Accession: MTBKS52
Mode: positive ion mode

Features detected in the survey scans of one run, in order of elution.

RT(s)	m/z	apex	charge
810	241.884	2.4e1	-
810	142.991	1.6e1	-
810	223.994	2.6e1	-
811	506.262	3.2e1	-
811	117.961	1.6e1	-
811	153.965	1.1e1	-
811	128.953	1.0e1	-
812	337.273	4.3e1	-
812	536.183	2.1e1	-
812	140.957	1.4e1	-
813	302.981	4.7e1	-
813	243.885	3.2e1	-
813	537.193	3.9e1	-
813	141.959	2.4e1	-
813	484.273	2.0e1	-
813	512.236	1.0e1	-
814	114.017	1.1e1	-
814	111.117	8.2e0	-
814	448.258	3.7e1	-
814	578.200	2.3e1	-
814	158.962	2.1e1	-
814	507.252	1.2e1	-
815	580.221	1.5e1	-
815	641.120	1.4e1	-
815	527.245	1.3e1	-
815	290.613	4.3e1	-
815	304.976	2.3e1	-
815	137.967	1.2e1	-
815	144.986	1.1e1	-
816	506.261	4.4e1	-
816	965.542	3.6e1	-
816	578.190	2.5e1	-
816	113.967	2.2e1	-
816	313.912	1.9e1	-
816	987.519	1.6e1	-
816	270.598	1.3e1	-
817	540.184	3.6e1	-
817	142.988	1.6e1	-
817	156.991	1.5e1	-
817	286.901	1.0e1	-
817	541.187	4.6e1	-
817	290.608	4.1e1	-
817	511.226	1.8e1	-
818	621.154	9.1e0	-
818	302.982	4.8e1	-
818	300.982	2.0e1	-
820	537.188	3.6e1	-
820	284.913	2.0e1	-
820	639.132	1.9e1	-
820	101.069	1.7e1	-
820	483.269	4.2e1	-
821	291.116	1.6e1	-
822	141.957	2.5e1	-
822	313.904	1.2e1	-
822	188.980	9.1e0	-
823	115.967	3.0e1	-
823	158.964	2.5e1	-
823	286.909	1.0e1	-
823	165.988	2.1e1	-
823	156.992	1.5e1	-
824	243.885	3.7e1	-
824	457.236	1.3e1	-
825	336.331	1.8e1	-
825	113.966	2.9e1	-
825	137.967	1.6e1	-
826	223.991	2.7e1	-
826	144.987	1.3e1	-
826	128.953	1.1e1	-
829	101.507	2.0e1	-
830	101.071	1.7e1	-
830	286.907	1.0e1	-
830	141.985	4.1e1	-
830	182.970	3.4e1	-
832	337.272	2.3e1	-
832	158.968	2.3e1	-
832	241.890	2.2e1	-
832	117.963	1.4e1	-
833	186.984	3.1e1	-
833	124.962	9.1e0	-
833	245.879	2.0e1	-
834	142.990	2.2e1	-
834	154.966	1.2e1	-
834	663.452	1.0e1	-
835	182.963	3.5e1	-
835	417.231	1.6e1	-
835	144.986	1.5e1	-
835	707.495	9.1e0	-
835	158.961	2.3e1	-
835	165.991	1.8e1	-
836	284.911	2.3e1	-
836	101.011	9.1e0	-
836	115.966	2.6e1	-
836	156.990	1.3e1	-
837	256.918	1.3e1	-
838	223.993	2.1e1	-
838	138.980	1.6e1	-
838	137.967	1.5e1	-
838	715.210	9.1e0	-
839	592.589	9.3e0	-
839	619.436	8.3e0	-
